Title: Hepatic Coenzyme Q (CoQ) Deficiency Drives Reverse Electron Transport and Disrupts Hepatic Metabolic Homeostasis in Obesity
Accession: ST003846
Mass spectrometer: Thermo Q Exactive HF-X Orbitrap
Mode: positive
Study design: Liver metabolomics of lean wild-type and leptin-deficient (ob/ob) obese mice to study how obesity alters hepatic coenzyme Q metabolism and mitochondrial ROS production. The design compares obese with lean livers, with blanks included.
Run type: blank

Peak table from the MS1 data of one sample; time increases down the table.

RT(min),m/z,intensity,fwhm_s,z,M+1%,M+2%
11.28,325.144,8.7e3,10,-,-,-
11.28,264.943,6.8e3,16,-,-,-
11.31,189.053,1.5e4,215,-,-,-
11.31,282.048,1.3e4,123,-,-,-
11.31,486.865,1.1e4,29,-,-,-
11.31,143.118,9.7e3,17,-,-,-
11.31,197.989,8.6e3,11,-,-,-
11.31,252.207,8.5e3,44,-,-,-
11.33,195.018,9.0e3,29,-,-,-
11.33,188.958,8.7e3,19,-,-,-
11.33,281.090,8.6e3,10,-,-,-
11.35,144.951,1.8e4,26,-,-,-
11.35,195.074,1.6e4,20,-,-,-
11.35,449.338,1.4e4,76,-,-,-
11.35,181.974,1.2e4,29,-,-,-
11.35,181.982,9.8e3,55,-,-,-
11.35,138.993,9.5e3,25,-,-,-
11.35,267.886,9.2e3,17,-,-,-
11.35,266.106,8.5e3,17,-,-,-
11.38,145.015,1.8e4,39,-,-,-
11.38,234.197,1.5e4,111,-,-,-
11.38,131.163,1.0e4,29,-,-,-
11.38,236.212,7.0e3,18,-,-,-
11.40,154.086,8.8e3,10,-,-,-
11.40,130.958,7.0e3,12,-,-,-
11.43,203.035,9.6e3,28,-,-,-
11.43,295.098,8.6e3,32,-,-,-
11.46,456.861,1.3e4,101,-,-,-
11.46,141.066,1.1e4,53,-,-,-
11.46,148.112,8.2e3,10,-,-,-
11.48,278.938,1.7e4,259,-,-,-
11.48,206.067,1.4e4,437,-,-,-
11.48,273.168,9.6e3,10,-,-,-
11.48,212.165,9.3e3,43,-,-,-
11.48,332.953,9.2e3,27,-,-,-
11.48,229.034,8.3e3,17,-,-,-
11.50,227.036,1.9e4,194,-,-,-
11.50,199.170,1.2e4,75,-,-,-
11.50,141.139,9.6e3,14,-,-,-
11.53,195.100,1.2e4,16,-,-,-
11.53,263.911,1.2e4,28,-,-,-
11.53,231.084,9.9e3,21,-,-,-
11.53,182.082,9.8e3,54,-,-,-
11.53,95.086,9.5e3,26,-,-,-
11.53,501.199,8.7e3,13,-,-,-
11.55,167.049,1.2e4,107,-,-,-
11.55,222.055,9.0e3,12,-,-,-
11.55,226.108,7.7e3,23,-,-,-
11.57,196.181,1.6e4,204,-,-,-
11.57,228.196,1.1e4,31,-,-,-
11.57,166.134,7.6e3,8,-,-,-
11.60,297.202,1.0e4,29,-,-,-
11.60,245.045,9.5e3,10,-,-,-
11.60,316.212,7.9e3,13,-,-,-
11.63,199.009,1.0e4,48,-,-,-
11.63,99.971,9.2e3,9,-,-,-
11.65,456.861,1.0e4,6,-,-,-
11.65,353.267,9.7e3,9,-,-,-
11.65,161.024,9.3e3,21,-,-,-
11.67,187.004,1.5e4,152,-,-,-
11.67,145.097,1.0e4,16,-,-,-
11.67,183.025,8.7e3,26,-,-,-
11.67,275.095,8.6e3,20,-,-,-
11.70,225.197,1.2e4,40,-,-,-
11.72,157.029,1.1e4,32,-,-,-
11.72,298.111,1.1e4,34,-,-,-
11.72,158.097,9.0e3,14,-,-,-
11.72,189.998,8.4e3,32,-,-,-
11.74,152.107,8.2e3,14,-,-,-
11.74,251.047,8.2e3,24,-,-,-
11.74,182.026,6.9e3,11,-,-,-
11.77,116.071,1.2e4,53,-,-,-
11.77,125.071,1.2e4,67,-,-,-
11.79,414.270,1.9e4,47,-,-,-
11.79,264.955,1.5e4,195,-,-,-
11.79,280.926,1.3e4,18,-,-,-
11.79,344.114,1.2e4,20,-,-,-
11.79,418.848,1.1e4,21,-,-,-
11.81,210.957,1.1e4,24,-,-,-
11.81,380.858,8.3e3,9,-,-,-
11.83,108.081,1.0e4,9,-,-,-
11.83,372.231,9.8e3,16,-,-,-
11.83,257.073,7.8e3,11,-,-,-
11.83,432.900,7.7e3,16,-,-,-
11.86,138.993,8.2e3,10,-,-,-
11.89,456.861,1.1e4,7,-,-,-
11.89,288.290,8.0e3,43,-,-,-
11.91,145.014,2.0e4,161,-,-,-
11.91,324.148,1.4e4,188,-,-,-
11.91,111.056,1.3e4,50,-,-,-
11.91,114.114,1.1e4,46,-,-,-
11.91,198.160,1.1e4,20,-,-,-
11.91,295.098,9.8e3,30,-,-,-
11.91,147.013,8.7e3,16,-,-,-
11.91,136.112,7.6e3,10,-,-,-
11.93,261.110,2.5e4,373,-,-,-
11.93,139.988,1.2e4,46,-,-,-
11.93,302.103,1.1e4,39,-,-,-
11.93,401.174,1.1e4,55,-,-,-
11.93,196.155,1.0e4,13,-,-,-
11.93,252.207,9.7e3,19,-,-,-
11.93,238.192,8.5e3,13,-,-,-
11.96,316.212,9.7e3,20,-,-,-
11.96,266.106,8.9e3,27,-,-,-
11.96,222.080,8.8e3,21,-,-,-
11.96,222.149,8.5e3,10,-,-,-
11.98,403.151,8.4e3,10,-,-,-
12.00,164.007,3.1e4,146,-,-,-
12.00,251.056,2.4e4,209,-,-,-
12.00,224.129,1.2e4,35,-,-,-
12.00,106.958,1.2e4,75,-,-,-
12.00,175.083,1.0e4,27,-,-,-
12.03,233.202,1.3e4,25,-,-,-
12.05,317.115,1.3e4,121,-,-,-
12.05,274.894,1.1e4,100,-,-,-
12.05,185.081,9.6e3,26,-,-,-
12.08,252.940,2.0e4,117,-,-,-
12.08,135.081,1.1e4,14,-,-,-
12.08,252.929,1.1e4,77,-,-,-
12.08,114.113,9.3e3,13,-,-,-
12.10,242.973,1.4e4,206,-,-,-
12.10,425.288,9.2e3,35,-,-,-
12.10,245.046,8.9e3,16,-,-,-
12.13,199.170,1.2e4,33,-,-,-
12.13,183.150,1.2e4,127,-,-,-
12.13,258.180,1.1e4,8,-,-,-
12.13,241.059,1.1e4,7,-,-,-
12.13,200.005,8.2e3,18,-,-,-
12.15,225.197,1.1e4,20,-,-,-
12.15,293.209,1.0e4,13,-,-,-
12.15,161.024,9.1e3,18,-,-,-
12.15,174.973,8.8e3,21,-,-,-
12.15,229.034,7.5e3,19,-,-,-
12.17,126.092,1.4e4,31,-,-,-
12.17,388.342,1.2e4,49,-,-,-
12.17,281.090,1.0e4,21,-,-,-
12.17,272.186,9.6e3,11,-,-,-
12.19,240.919,1.2e4,35,-,-,-
12.19,432.900,1.2e4,17,-,-,-
12.19,121.085,1.1e4,91,-,-,-
12.19,290.885,1.1e4,38,-,-,-
12.19,188.958,9.4e3,15,-,-,-
12.22,195.100,1.2e4,33,-,-,-
12.22,120.012,9.5e3,31,-,-,-
12.24,257.073,1.1e4,23,-,-,-
12.24,477.311,9.1e3,14,-,-,-
12.24,277.201,8.9e3,18,-,-,-
12.24,152.107,8.8e3,24,-,-,-
12.26,195.172,1.8e4,192,-,-,-
12.26,326.844,1.6e4,173,-,-,-
12.26,382.301,1.1e4,44,-,-,-
12.26,147.013,9.5e3,18,-,-,-
12.26,151.087,9.5e3,22,-,-,-
12.26,154.087,8.6e3,20,-,-,-
12.26,316.212,8.6e3,8,-,-,-
12.29,148.095,1.0e4,149,-,-,-
12.31,316.905,1.3e4,42,-,-,-
12.31,371.197,1.1e4,12,-,-,-
12.31,222.074,1.1e4,14,-,-,-
12.31,158.097,1.1e4,18,-,-,-
12.31,275.095,8.1e3,23,-,-,-
12.33,182.191,7.8e3,8,-,-,-
12.36,284.207,1.1e4,25,-,-,-
12.36,245.045,9.0e3,10,-,-,-
12.38,178.142,1.7e4,224,-,-,-
12.38,229.236,1.2e4,66,-,-,-
12.38,260.906,1.0e4,51,-,-,-
12.40,220.991,9.7e3,18,-,-,-
12.40,242.175,8.7e3,15,-,-,-
12.42,195.074,1.8e4,86,-,-,-
12.42,167.155,1.4e4,162,-,-,-
12.42,449.338,1.3e4,31,-,-,-
12.42,352.876,1.2e4,19,-,-,-
12.42,302.197,1.1e4,21,-,-,-
12.42,399.348,1.0e4,10,-,-,-
12.45,235.100,2.0e4,256,-,-,-
12.45,211.192,1.9e4,198,-,-,-
12.45,520.333,1.4e4,155,-,-,-
12.45,239.082,1.4e4,149,-,-,-
12.45,196.155,1.2e4,19,-,-,-
12.45,262.192,1.2e4,70,-,-,-
12.45,302.104,1.1e4,14,-,-,-
12.45,297.202,9.8e3,26,-,-,-
12.45,238.192,8.6e3,10,-,-,-
12.47,179.126,2.1e4,213,-,-,-
12.47,219.109,1.4e4,213,-,-,-
12.47,408.939,1.4e4,92,-,-,-
12.47,101.060,9.1e3,33,-,-,-
12.49,257.100,3.1e4,258,-,-,-
12.49,140.999,1.6e4,82,-,-,-
12.49,231.084,1.4e4,63,-,-,-
12.49,140.032,1.4e4,181,-,-,-
12.49,197.989,1.3e4,11,-,-,-
12.49,75.056,8.5e3,12,-,-,-
12.54,263.911,1.7e4,66,-,-,-
12.54,118.123,1.5e4,201,-,-,-
12.54,256.926,1.1e4,26,-,-,-
12.54,97.065,1.1e4,12,-,-,-
12.54,222.080,1.1e4,15,-,-,-
12.54,143.118,1.0e4,16,-,-,-
